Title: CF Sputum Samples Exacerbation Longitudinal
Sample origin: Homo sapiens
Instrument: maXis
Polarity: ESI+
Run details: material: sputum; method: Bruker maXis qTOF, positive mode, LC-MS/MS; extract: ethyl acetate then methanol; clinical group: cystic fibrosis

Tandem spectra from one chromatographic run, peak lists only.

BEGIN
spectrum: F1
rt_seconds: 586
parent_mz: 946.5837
{146.983, 32}
{158.966, 38}
{226.953, 30}
{253.101, 28}
{413.277, 49}
{466.540, 27}
{472.902, 41}
{548.200, 29}
{642.466, 26}
{681.802, 28}
{698.748, 40}
{766.771, 29}
{789.767, 32}
{804.570, 34}
{808.581, 38}
{810.607, 100}
{811.620, 44}
{812.619, 37}
{813.625, 28}
{823.640, 28}
{943.981, 37}
{945.000, 30}
END

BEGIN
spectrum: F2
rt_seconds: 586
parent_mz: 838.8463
{146.984, 49}
{184.073, 21}
{208.003, 24}
{226.954, 59}
{239.966, 21}
{294.935, 30}
{362.930, 68}
{390.317, 21}
{399.282, 25}
{430.920, 100}
{430.967, 21}
{498.897, 48}
{531.898, 27}
{566.909, 23}
{592.760, 20}
{631.564, 23}
{659.512, 20}
{666.877, 25}
{723.232, 21}
{769.604, 41}
{835.684, 23}
{836.632, 42}
END

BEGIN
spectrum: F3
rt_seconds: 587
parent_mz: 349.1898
{150.127, 45}
{164.937, 38}
{184.080, 59}
{216.038, 39}
{229.034, 28}
{283.752, 5}
{334.175, 34}
{349.185, 100}
END

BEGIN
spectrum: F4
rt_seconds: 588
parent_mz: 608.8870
{135.003, 35}
{156.987, 19}
{158.968, 27}
{186.084, 17}
{200.955, 100}
{201.951, 19}
{243.956, 16}
{266.961, 21}
{268.939, 21}
{270.979, 19}
{282.311, 33}
{301.221, 16}
{334.921, 21}
{336.929, 17}
{339.229, 24}
{399.214, 20}
{403.324, 25}
{417.890, 19}
{423.826, 21}
{434.787, 16}
{475.303, 19}
{533.951, 17}
END

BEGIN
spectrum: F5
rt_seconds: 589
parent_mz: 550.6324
{107.969, 9}
{123.115, 9}
{135.002, 10}
{158.968, 9}
{226.952, 8}
{230.933, 11}
{243.937, 9}
{249.168, 11}
{276.941, 9}
{278.902, 9}
{282.322, 8}
{295.121, 9}
{298.350, 9}
{299.906, 8}
{319.179, 8}
{346.184, 9}
{352.867, 10}
{359.341, 9}
{472.824, 10}
{512.823, 8}
{530.334, 9}
{550.633, 100}
END

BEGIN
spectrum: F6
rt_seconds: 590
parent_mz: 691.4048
{129.985, 22}
{137.117, 19}
{197.074, 17}
{200.957, 28}
{216.922, 18}
{226.248, 17}
{226.955, 33}
{265.956, 18}
{270.974, 16}
{281.934, 17}
{294.947, 17}
{313.044, 16}
{340.954, 16}
{362.929, 21}
{419.185, 18}
{420.857, 17}
{420.897, 20}
{422.860, 20}
{498.928, 24}
{505.896, 18}
{556.301, 22}
{691.404, 100}
END

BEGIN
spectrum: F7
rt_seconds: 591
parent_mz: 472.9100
{129.990, 55}
{135.005, 100}
{136.008, 43}
{146.990, 72}
{151.072, 43}
{200.961, 61}
{268.090, 46}
{311.114, 55}
{330.897, 61}
{422.819, 44}
{468.821, 26}
{470.564, 16}
{471.339, 61}
END

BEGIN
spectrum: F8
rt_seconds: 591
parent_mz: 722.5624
{120.967, 3}
{135.001, 3}
{183.212, 3}
{184.076, 16}
{226.953, 6}
{243.945, 5}
{249.175, 3}
{307.976, 3}
{311.922, 3}
{361.278, 7}
{364.274, 3}
{379.914, 4}
{447.915, 3}
{491.210, 3}
{540.779, 3}
{545.436, 3}
{582.504, 3}
{591.332, 4}
{660.218, 3}
{679.468, 6}
{681.473, 6}
{722.561, 100}
END

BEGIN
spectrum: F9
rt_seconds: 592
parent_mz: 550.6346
{135.000, 11}
{142.936, 10}
{200.962, 13}
{211.094, 13}
{219.106, 13}
{226.956, 9}
{230.933, 10}
{281.110, 14}
{298.917, 10}
{303.227, 9}
{308.903, 13}
{312.164, 10}
{313.178, 11}
{316.324, 10}
{412.202, 10}
{422.844, 9}
{449.344, 10}
{490.862, 16}
{492.569, 10}
{545.296, 10}
{548.592, 10}
{550.633, 100}
END

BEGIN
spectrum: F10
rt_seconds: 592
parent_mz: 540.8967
{130.983, 16}
{132.989, 20}
{135.006, 39}
{140.961, 16}
{158.962, 19}
{163.034, 15}
{200.957, 100}
{201.954, 17}
{204.061, 16}
{221.069, 21}
{226.953, 35}
{249.112, 15}
{339.196, 21}
{362.927, 16}
{436.257, 15}
{453.331, 18}
{500.432, 14}
{537.588, 43}
{538.597, 27}
{538.628, 48}
{539.283, 18}
{539.364, 18}
END

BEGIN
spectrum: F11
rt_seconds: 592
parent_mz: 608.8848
{129.990, 17}
{135.003, 15}
{136.003, 13}
{158.971, 18}
{195.098, 12}
{200.954, 100}
{202.993, 14}
{226.957, 43}
{270.976, 25}
{282.323, 17}
{284.335, 16}
{323.199, 15}
{333.960, 12}
{336.934, 26}
{337.932, 12}
{398.352, 13}
{496.460, 12}
{517.361, 12}
{538.828, 17}
{605.432, 12}
{605.513, 13}
{606.527, 21}
END

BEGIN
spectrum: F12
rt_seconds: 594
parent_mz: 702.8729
{90.979, 6}
{158.966, 16}
{184.075, 14}
{226.955, 100}
{264.271, 32}
{265.275, 19}
{294.946, 7}
{332.881, 6}
{337.276, 14}
{339.293, 8}
{362.932, 13}
{390.840, 6}
{438.317, 6}
{480.851, 7}
{502.506, 8}
{513.268, 6}
{520.515, 7}
{521.517, 9}
{589.847, 6}
{633.469, 6}
{675.369, 6}
{682.568, 8}
END

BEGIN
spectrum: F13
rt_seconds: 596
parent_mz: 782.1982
{97.067, 12}
{157.134, 12}
{158.968, 19}
{164.010, 14}
{184.077, 100}
{226.954, 37}
{242.928, 14}
{317.227, 12}
{337.267, 15}
{337.300, 13}
{404.927, 16}
{449.335, 14}
{597.489, 16}
{624.853, 12}
{721.488, 14}
{722.487, 15}
{725.527, 14}
{726.525, 12}
{779.554, 13}
{780.535, 16}
{780.589, 15}
{782.189, 14}
END

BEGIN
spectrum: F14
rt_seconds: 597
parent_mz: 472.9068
{132.986, 33}
{135.006, 99}
{136.010, 46}
{150.124, 55}
{158.961, 48}
{172.117, 69}
{200.954, 100}
{224.918, 42}
{226.957, 51}
{227.967, 47}
{239.962, 41}
{259.175, 46}
{265.967, 28}
{271.939, 38}
{280.916, 47}
{330.897, 52}
{385.227, 41}
{418.281, 56}
{427.275, 44}
{470.551, 45}
{471.254, 37}
{471.358, 36}
END

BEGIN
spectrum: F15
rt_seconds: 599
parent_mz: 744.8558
{125.010, 22}
{129.988, 24}
{184.079, 100}
{200.954, 20}
{226.955, 53}
{265.963, 25}
{336.929, 80}
{404.915, 68}
{466.536, 21}
{469.932, 21}
{472.900, 43}
{474.951, 35}
{477.310, 20}
{540.892, 36}
{562.141, 28}
{603.526, 20}
{604.539, 23}
{605.561, 41}
{608.887, 33}
{631.762, 26}
{633.844, 21}
{742.581, 51}
END

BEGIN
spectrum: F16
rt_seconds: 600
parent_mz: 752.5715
{119.085, 28}
{135.002, 31}
{158.965, 29}
{215.100, 30}
{216.920, 31}
{226.955, 100}
{227.958, 33}
{269.255, 32}
{289.303, 28}
{307.310, 41}
{361.275, 80}
{362.275, 29}
{363.292, 38}
{366.903, 28}
{392.234, 32}
{393.300, 83}
{420.853, 28}
{429.817, 38}
{612.550, 30}
{709.383, 42}
{709.391, 47}
{710.383, 58}
END

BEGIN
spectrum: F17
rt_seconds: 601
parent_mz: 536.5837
{123.053, 7}
{129.985, 27}
{158.966, 8}
{182.970, 8}
{226.952, 7}
{230.930, 8}
{265.966, 8}
{285.293, 7}
{285.330, 7}
{286.322, 7}
{296.326, 8}
{298.928, 10}
{308.906, 9}
{335.220, 8}
{366.907, 9}
{381.311, 10}
{399.206, 7}
{469.278, 7}
{474.293, 8}
{492.565, 8}
{534.074, 8}
{536.588, 100}
END

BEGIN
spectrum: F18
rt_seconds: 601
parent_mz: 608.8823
{129.989, 11}
{141.060, 16}
{158.966, 34}
{199.001, 12}
{200.955, 100}
{201.957, 15}
{216.143, 21}
{226.956, 24}
{270.979, 15}
{282.322, 59}
{336.930, 11}
{399.882, 11}
{406.833, 13}
{427.361, 12}
{456.833, 13}
{458.873, 11}
{459.312, 16}
{567.457, 11}
{578.375, 12}
{605.413, 11}
{605.464, 11}
{606.423, 11}
END

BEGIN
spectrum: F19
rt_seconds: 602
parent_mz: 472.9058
{129.988, 20}
{135.053, 23}
{158.966, 17}
{172.114, 19}
{200.955, 100}
{207.148, 20}
{229.007, 23}
{265.972, 20}
{267.052, 21}
{270.982, 43}
{280.919, 24}
{293.983, 18}
{294.950, 23}
{334.073, 17}
{336.934, 19}
{402.761, 16}
{440.248, 14}
{446.900, 18}
{470.344, 29}
{470.762, 23}
{471.099, 16}
{471.336, 16}
END

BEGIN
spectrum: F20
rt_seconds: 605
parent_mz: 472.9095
{120.139, 12}
{135.003, 100}
{140.963, 31}
{158.968, 35}
{197.974, 34}
{200.956, 66}
{208.106, 31}
{270.976, 36}
{299.972, 27}
{301.214, 36}
{334.946, 36}
{343.199, 33}
{403.228, 32}
{427.275, 27}
{450.238, 27}
{455.206, 39}
{464.792, 31}
{469.770, 20}
{470.490, 22}
{471.351, 31}
{471.370, 15}
{471.378, 26}
END

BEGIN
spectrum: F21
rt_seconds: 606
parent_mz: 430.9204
{90.979, 10}
{91.053, 12}
{112.085, 10}
{119.088, 9}
{121.101, 12}
{135.095, 13}
{140.954, 9}
{149.099, 13}
{151.074, 10}
{158.967, 100}
{165.093, 32}
{201.132, 11}
{215.135, 9}
{219.141, 9}
{226.955, 27}
{253.013, 10}
{261.130, 10}
{301.895, 10}
{311.298, 10}
{389.143, 9}
{429.277, 10}
{429.324, 9}
END

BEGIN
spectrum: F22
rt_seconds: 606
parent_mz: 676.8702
{107.960, 14}
{129.992, 18}
{135.003, 14}
{158.964, 15}
{184.075, 39}
{185.092, 15}
{200.955, 100}
{201.962, 19}
{226.956, 35}
{227.970, 17}
{253.199, 14}
{265.965, 25}
{270.980, 31}
{273.185, 16}
{294.936, 17}
{336.933, 44}
{343.136, 15}
{481.820, 21}
{522.812, 14}
{598.472, 15}
{673.653, 15}
{675.369, 20}
END

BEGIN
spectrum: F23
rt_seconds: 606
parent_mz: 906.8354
{160.967, 26}
{226.957, 62}
{294.948, 27}
{317.152, 24}
{362.929, 100}
{374.228, 25}
{430.920, 78}
{431.936, 28}
{498.908, 59}
{499.008, 24}
{499.914, 27}
{502.027, 31}
{536.890, 23}
{559.422, 26}
{566.895, 38}
{670.284, 23}
{768.603, 24}
{791.592, 27}
{798.544, 25}
{800.796, 26}
{836.694, 24}
{842.615, 35}
END

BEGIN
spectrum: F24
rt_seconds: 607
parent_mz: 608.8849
{129.990, 10}
{158.970, 11}
{200.954, 100}
{201.965, 14}
{222.917, 9}
{226.956, 9}
{233.079, 12}
{252.883, 11}
{268.315, 14}
{270.980, 17}
{282.319, 13}
{283.323, 9}
{309.350, 12}
{312.171, 10}
{321.288, 11}
{339.155, 11}
{401.935, 10}
{521.675, 11}
{541.261, 9}
{566.443, 10}
{577.361, 10}
{606.851, 10}
END

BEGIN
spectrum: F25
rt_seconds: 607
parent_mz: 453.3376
{158.966, 39}
{172.127, 44}
{187.043, 100}
{188.049, 13}
{189.047, 37}
{222.905, 28}
{226.949, 40}
{236.036, 30}
{278.902, 37}
{292.154, 47}
{300.886, 32}
{301.149, 42}
{304.865, 31}
{319.190, 13}
{322.874, 40}
{345.167, 13}
{371.105, 30}
{385.172, 31}
{387.930, 28}
{393.896, 24}
{413.273, 19}
{453.335, 22}
END

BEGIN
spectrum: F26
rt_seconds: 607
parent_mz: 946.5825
{135.000, 35}
{226.957, 100}
{277.140, 34}
{336.933, 35}
{362.919, 32}
{444.971, 32}
{472.903, 62}
{540.896, 36}
{587.558, 34}
{608.875, 36}
{676.859, 32}
{739.297, 42}
{740.569, 40}
{766.755, 37}
{772.884, 44}
{810.600, 74}
{811.594, 55}
{821.638, 33}
{826.728, 36}
{835.599, 38}
{838.668, 34}
{943.995, 34}
END

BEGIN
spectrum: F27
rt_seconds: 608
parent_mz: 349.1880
{111.982, 20}
{129.985, 23}
{234.037, 31}
{276.170, 20}
{295.791, 12}
{349.184, 100}
END

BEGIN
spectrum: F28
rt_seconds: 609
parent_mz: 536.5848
{107.001, 10}
{129.989, 37}
{136.003, 11}
{197.980, 22}
{200.957, 10}
{206.979, 10}
{211.106, 14}
{226.953, 13}
{255.128, 13}
{265.963, 14}
{268.006, 10}
{282.289, 10}
{283.283, 10}
{284.305, 11}
{312.882, 10}
{351.131, 11}
{357.179, 11}
{381.311, 10}
{463.373, 11}
{466.433, 11}
{467.263, 11}
{536.582, 100}
END

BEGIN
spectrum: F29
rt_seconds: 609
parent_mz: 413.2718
{93.068, 35}
{140.961, 29}
{142.957, 21}
{150.128, 100}
{162.940, 25}
{197.079, 25}
{209.086, 28}
{240.919, 25}
{248.054, 39}
{253.108, 33}
{280.013, 22}
{300.875, 20}
{301.141, 28}
{337.333, 18}
{343.140, 23}
{370.128, 23}
{381.385, 26}
{390.860, 24}
{392.282, 9}
END

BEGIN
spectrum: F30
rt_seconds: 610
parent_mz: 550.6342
{137.063, 4}
{140.961, 6}
{146.983, 4}
{218.920, 4}
{230.051, 4}
{230.931, 8}
{240.925, 4}
{263.202, 4}
{281.070, 5}
{298.909, 3}
{313.183, 3}
{327.705, 6}
{373.982, 5}
{376.940, 4}
{384.180, 6}
{413.289, 4}
{415.148, 3}
{441.782, 6}
{493.542, 3}
{493.575, 4}
{495.427, 4}
{550.636, 100}
END

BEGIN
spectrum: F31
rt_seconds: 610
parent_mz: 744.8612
{179.071, 23}
{184.073, 41}
{226.957, 100}
{270.986, 22}
{306.281, 23}
{337.000, 29}
{362.934, 34}
{376.897, 25}
{382.310, 21}
{402.945, 25}
{404.918, 41}
{430.919, 52}
{469.936, 28}
{472.912, 37}
{472.948, 27}
{473.901, 23}
{474.937, 48}
{494.825, 24}
{516.818, 22}
{540.907, 44}
{585.562, 22}
{742.581, 34}
END

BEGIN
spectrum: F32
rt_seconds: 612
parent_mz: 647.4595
{117.091, 36}
{129.990, 36}
{162.942, 36}
{200.951, 34}
{226.954, 55}
{242.928, 35}
{243.925, 32}
{278.138, 33}
{308.902, 62}
{325.041, 43}
{333.142, 39}
{408.893, 41}
{420.862, 36}
{441.153, 34}
{445.286, 32}
{527.834, 34}
{535.314, 32}
{541.196, 36}
{588.837, 37}
{616.795, 42}
{645.552, 38}
{647.466, 100}
END

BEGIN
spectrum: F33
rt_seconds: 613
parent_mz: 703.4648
{158.971, 16}
{184.077, 35}
{226.955, 100}
{227.959, 12}
{279.131, 9}
{294.948, 12}
{301.214, 8}
{317.135, 9}
{338.292, 8}
{339.305, 14}
{340.299, 17}
{362.931, 54}
{363.934, 8}
{363.970, 8}
{364.268, 11}
{383.907, 9}
{430.920, 13}
{431.192, 8}
{504.836, 9}
{602.530, 8}
{635.900, 8}
{703.464, 64}
END

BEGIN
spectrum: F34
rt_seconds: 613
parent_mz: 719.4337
{135.004, 29}
{158.971, 28}
{164.011, 21}
{184.071, 52}
{185.081, 23}
{226.950, 100}
{243.950, 23}
{244.973, 24}
{270.979, 33}
{294.945, 22}
{308.955, 21}
{310.931, 39}
{327.287, 21}
{330.900, 34}
{336.956, 23}
{378.917, 22}
{380.961, 25}
{402.865, 25}
{434.919, 22}
{493.555, 22}
{664.472, 25}
{719.434, 63}
END

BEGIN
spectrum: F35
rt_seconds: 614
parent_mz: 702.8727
{107.973, 9}
{158.968, 24}
{163.148, 7}
{174.954, 6}
{184.076, 29}
{186.078, 7}
{198.075, 7}
{226.955, 100}
{267.280, 7}
{294.946, 22}
{312.301, 6}
{314.277, 7}
{337.278, 27}
{338.276, 7}
{339.296, 13}
{362.935, 31}
{363.941, 7}
{365.262, 6}
{430.919, 9}
{492.790, 7}
{543.124, 8}
{666.399, 8}
END

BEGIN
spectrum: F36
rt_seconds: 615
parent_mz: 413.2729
{106.954, 27}
{125.978, 4}
{140.961, 38}
{150.132, 100}
{150.146, 30}
{162.942, 30}
{197.082, 36}
{232.939, 26}
{273.191, 30}
{293.097, 36}
{300.893, 22}
{322.874, 30}
{397.875, 30}
{413.274, 22}
END

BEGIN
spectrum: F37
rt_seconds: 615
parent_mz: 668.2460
{158.964, 45}
{226.952, 86}
{242.938, 45}
{256.963, 57}
{270.985, 50}
{307.222, 54}
{315.005, 50}
{334.914, 45}
{352.915, 50}
{362.922, 67}
{404.922, 51}
{430.924, 70}
{465.231, 46}
{507.872, 52}
{532.479, 100}
{532.936, 55}
{533.464, 54}
{558.810, 52}
{632.427, 56}
{653.617, 62}
{665.429, 49}
{666.677, 47}
END

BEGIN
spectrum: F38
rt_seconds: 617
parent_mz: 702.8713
{158.965, 6}
{184.075, 26}
{184.124, 7}
{197.186, 6}
{198.961, 6}
{200.954, 6}
{226.953, 100}
{243.950, 7}
{294.948, 14}
{295.939, 7}
{337.274, 9}
{338.286, 7}
{339.295, 12}
{362.930, 26}
{363.952, 7}
{366.278, 7}
{419.279, 6}
{430.922, 14}
{493.856, 6}
{624.858, 6}
{667.245, 9}
{688.583, 6}
END

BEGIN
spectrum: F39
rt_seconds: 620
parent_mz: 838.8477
{135.002, 16}
{139.916, 12}
{226.956, 46}
{242.928, 9}
{294.950, 9}
{362.932, 35}
{363.289, 13}
{430.922, 100}
{431.922, 15}
{432.876, 12}
{432.924, 13}
{434.907, 10}
{486.919, 10}
{498.920, 14}
{499.907, 11}
{566.888, 16}
{578.423, 9}
{616.805, 10}
{669.753, 12}
{704.459, 18}
{725.477, 9}
{836.618, 15}
END

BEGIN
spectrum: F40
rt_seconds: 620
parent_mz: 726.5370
{119.086, 100}
{120.094, 33}
{120.975, 25}
{135.078, 25}
{146.002, 22}
{164.011, 22}
{197.977, 22}
{200.960, 25}
{333.233, 26}
{370.894, 22}
{396.322, 26}
{414.344, 28}
{522.284, 22}
{541.472, 32}
{542.493, 24}
{547.390, 22}
{585.521, 22}
{665.490, 22}
{685.436, 37}
{723.462, 30}
{723.555, 32}
{724.523, 25}
END

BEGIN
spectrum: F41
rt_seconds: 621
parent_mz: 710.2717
{135.003, 26}
{158.963, 20}
{216.925, 17}
{226.954, 48}
{243.947, 15}
{271.113, 14}
{317.037, 18}
{340.932, 18}
{418.114, 16}
{459.846, 16}
{464.050, 17}
{495.276, 19}
{551.803, 15}
{651.248, 16}
{652.168, 17}
{667.242, 100}
{668.253, 38}
{669.255, 56}
{670.254, 31}
{685.268, 14}
{707.477, 15}
{707.527, 19}
END

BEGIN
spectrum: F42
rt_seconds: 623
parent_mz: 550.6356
{129.985, 5}
{135.004, 6}
{158.966, 7}
{160.967, 7}
{162.975, 5}
{202.990, 6}
{230.933, 11}
{249.146, 5}
{298.918, 5}
{302.850, 5}
{347.029, 5}
{366.907, 12}
{385.262, 5}
{407.243, 5}
{413.274, 6}
{414.285, 5}
{441.318, 5}
{483.381, 5}
{500.196, 8}
{541.761, 5}
{548.573, 7}
{550.633, 100}
END

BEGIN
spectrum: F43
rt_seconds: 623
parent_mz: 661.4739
{129.990, 12}
{133.062, 12}
{185.121, 14}
{200.950, 11}
{223.098, 13}
{225.078, 22}
{226.951, 24}
{285.935, 14}
{294.950, 13}
{305.168, 11}
{316.186, 11}
{336.931, 11}
{375.218, 14}
{435.879, 12}
{454.238, 11}
{489.317, 14}
{549.348, 27}
{601.461, 21}
{629.408, 14}
{658.123, 14}
{659.549, 10}
{661.477, 100}
END

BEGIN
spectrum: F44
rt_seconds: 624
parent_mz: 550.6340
{130.158, 6}
{135.009, 6}
{140.957, 14}
{158.968, 6}
{162.940, 7}
{218.914, 8}
{247.090, 7}
{280.999, 5}
{298.340, 5}
{306.208, 7}
{313.181, 6}
{314.885, 8}
{315.206, 5}
{349.030, 6}
{415.104, 5}
{419.067, 6}
{424.257, 5}
{518.349, 6}
{522.198, 12}
{547.380, 6}
{548.630, 10}
{550.635, 100}
END

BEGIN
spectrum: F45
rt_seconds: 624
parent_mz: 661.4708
{135.000, 29}
{151.143, 22}
{158.972, 25}
{225.086, 20}
{232.897, 29}
{242.931, 18}
{243.099, 19}
{265.965, 23}
{377.029, 25}
{395.291, 19}
{411.337, 23}
{434.895, 22}
{449.099, 20}
{459.027, 20}
{476.884, 21}
{549.350, 43}
{551.785, 22}
{583.883, 22}
{601.454, 33}
{602.453, 19}
{624.813, 21}
{661.480, 100}
END

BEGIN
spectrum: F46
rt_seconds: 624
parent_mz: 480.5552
{129.985, 5}
{140.961, 7}
{147.991, 5}
{162.940, 5}
{164.935, 5}
{190.920, 4}
{228.273, 5}
{242.063, 7}
{245.887, 5}
{249.197, 4}
{262.902, 5}
{270.327, 5}
{271.329, 5}
{277.153, 5}
{301.141, 4}
{323.153, 5}
{330.890, 5}
{346.222, 5}
{351.187, 6}
{441.301, 6}
{465.213, 5}
{480.554, 100}
END

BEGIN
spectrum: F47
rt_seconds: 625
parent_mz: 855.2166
{135.004, 40}
{158.964, 24}
{200.957, 26}
{226.954, 61}
{312.023, 21}
{362.922, 30}
{379.929, 22}
{430.913, 50}
{431.916, 31}
{446.895, 22}
{446.938, 28}
{447.907, 48}
{498.912, 36}
{514.894, 69}
{522.275, 24}
{602.818, 23}
{608.809, 24}
{651.878, 21}
{700.817, 22}
{784.588, 27}
{792.617, 22}
{855.217, 100}
END

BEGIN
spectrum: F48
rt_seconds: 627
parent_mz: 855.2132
{107.971, 46}
{129.985, 41}
{216.928, 40}
{226.953, 100}
{243.953, 42}
{245.192, 35}
{270.975, 37}
{309.991, 42}
{352.897, 37}
{362.928, 59}
{430.923, 69}
{447.918, 64}
{499.493, 43}
{514.891, 50}
{592.513, 40}
{624.826, 42}
{647.562, 42}
{674.807, 43}
{707.747, 40}
{717.789, 38}
{785.595, 60}
{789.544, 37}
END

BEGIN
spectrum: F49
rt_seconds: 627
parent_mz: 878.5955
{158.966, 34}
{184.070, 29}
{217.119, 34}
{226.953, 47}
{255.132, 34}
{265.969, 35}
{271.002, 38}
{294.960, 35}
{336.930, 56}
{356.882, 29}
{396.931, 35}
{404.925, 32}
{434.899, 34}
{472.914, 100}
{473.916, 66}
{489.910, 32}
{540.895, 28}
{570.873, 32}
{605.033, 36}
{672.852, 31}
{678.797, 32}
{810.609, 42}
END

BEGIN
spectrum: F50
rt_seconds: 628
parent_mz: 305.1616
{91.057, 20}
{124.033, 21}
{155.013, 24}
{212.239, 68}
{213.236, 32}
{240.055, 12}
{247.128, 22}
{290.177, 20}
{303.182, 17}
{305.162, 100}
END

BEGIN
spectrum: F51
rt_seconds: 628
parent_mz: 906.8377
{90.977, 13}
{146.983, 14}
{226.954, 100}
{227.973, 13}
{243.947, 13}
{280.179, 13}
{281.183, 14}
{294.937, 13}
{326.056, 14}
{362.925, 24}
{381.288, 14}
{430.916, 65}
{448.909, 13}
{498.908, 33}
{566.901, 28}
{630.557, 14}
{682.816, 13}
{704.288, 13}
{767.582, 29}
{768.612, 14}
{772.248, 17}
{872.564, 15}
END

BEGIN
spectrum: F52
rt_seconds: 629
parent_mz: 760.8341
{150.136, 55}
{184.075, 100}
{200.965, 35}
{224.190, 25}
{226.954, 99}
{265.971, 28}
{270.979, 30}
{286.225, 28}
{294.940, 27}
{313.061, 25}
{336.931, 27}
{354.910, 39}
{369.213, 27}
{376.886, 25}
{378.921, 27}
{417.910, 27}
{420.886, 57}
{428.036, 26}
{497.409, 26}
{550.855, 26}
{719.480, 27}
{758.564, 27}
END

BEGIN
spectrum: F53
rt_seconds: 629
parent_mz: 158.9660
{119.070, 34}
{129.059, 15}
{130.067, 35}
{140.052, 26}
{145.074, 100}
{146.086, 57}
END

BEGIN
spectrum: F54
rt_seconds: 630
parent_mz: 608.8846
{129.991, 11}
{135.002, 15}
{158.963, 29}
{200.955, 100}
{226.955, 21}
{226.982, 12}
{265.960, 11}
{270.979, 21}
{282.279, 13}
{282.324, 26}
{284.312, 11}
{336.930, 11}
{398.884, 12}
{453.284, 18}
{455.520, 12}
{481.183, 11}
{568.458, 10}
{576.405, 13}
{592.426, 10}
{594.972, 14}
{605.431, 10}
{605.536, 13}
END

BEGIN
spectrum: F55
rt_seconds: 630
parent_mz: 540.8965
{129.093, 14}
{129.985, 15}
{132.986, 14}
{135.004, 43}
{136.010, 13}
{157.087, 11}
{158.966, 21}
{197.979, 10}
{200.953, 100}
{202.987, 16}
{219.097, 14}
{222.923, 13}
{226.951, 23}
{239.969, 14}
{270.190, 13}
{272.915, 15}
{286.315, 20}
{347.192, 14}
{382.186, 13}
{451.236, 13}
{537.625, 11}
{538.616, 12}
END

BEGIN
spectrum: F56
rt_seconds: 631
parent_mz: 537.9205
{129.989, 84}
{133.023, 25}
{153.094, 28}
{158.969, 34}
{197.979, 26}
{200.955, 100}
{208.948, 31}
{221.976, 32}
{224.906, 35}
{226.955, 64}
{230.939, 30}
{254.280, 29}
{265.967, 52}
{300.075, 37}
{301.072, 30}
{335.967, 25}
{398.876, 30}
{416.886, 26}
{473.357, 27}
{504.344, 37}
{535.357, 25}
{536.327, 28}
END

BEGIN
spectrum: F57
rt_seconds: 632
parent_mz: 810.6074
{129.995, 26}
{146.988, 33}
{150.126, 65}
{158.971, 29}
{164.996, 25}
{207.998, 76}
{226.957, 23}
{227.954, 24}
{264.926, 26}
{268.949, 24}
{298.911, 24}
{336.931, 67}
{393.047, 25}
{402.889, 29}
{404.916, 27}
{472.915, 33}
{502.886, 25}
{627.526, 33}
{643.274, 24}
{751.542, 84}
{753.531, 28}
{810.607, 100}
END

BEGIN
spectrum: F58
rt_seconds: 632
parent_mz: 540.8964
{107.971, 21}
{129.990, 23}
{132.991, 22}
{135.004, 49}
{137.066, 24}
{155.028, 20}
{155.981, 14}
{156.133, 18}
{158.970, 29}
{200.954, 100}
{221.979, 22}
{226.954, 15}
{230.939, 22}
{230.963, 17}
{290.890, 16}
{380.860, 22}
{489.320, 25}
{501.345, 15}
{518.793, 18}
{525.386, 21}
{537.613, 29}
{538.576, 20}
END

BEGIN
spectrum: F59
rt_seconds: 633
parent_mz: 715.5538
{127.151, 21}
{129.992, 14}
{158.971, 15}
{183.096, 17}
{184.064, 13}
{200.961, 18}
{226.955, 44}
{242.927, 15}
{243.940, 15}
{266.969, 16}
{294.950, 15}
{310.931, 13}
{311.967, 13}
{315.026, 13}
{339.291, 24}
{398.892, 15}
{423.106, 16}
{448.867, 13}
{558.810, 23}
{647.568, 100}
{647.845, 17}
{648.566, 34}
END

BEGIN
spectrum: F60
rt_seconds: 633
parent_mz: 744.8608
{150.131, 32}
{158.967, 45}
{174.946, 34}
{203.180, 47}
{226.954, 67}
{265.974, 44}
{270.998, 46}
{336.932, 100}
{362.942, 42}
{401.951, 66}
{404.921, 74}
{430.914, 96}
{448.951, 53}
{461.140, 38}
{472.910, 79}
{474.949, 31}
{498.915, 31}
{529.898, 33}
{540.881, 46}
{605.544, 40}
{624.825, 51}
{651.888, 39}
END
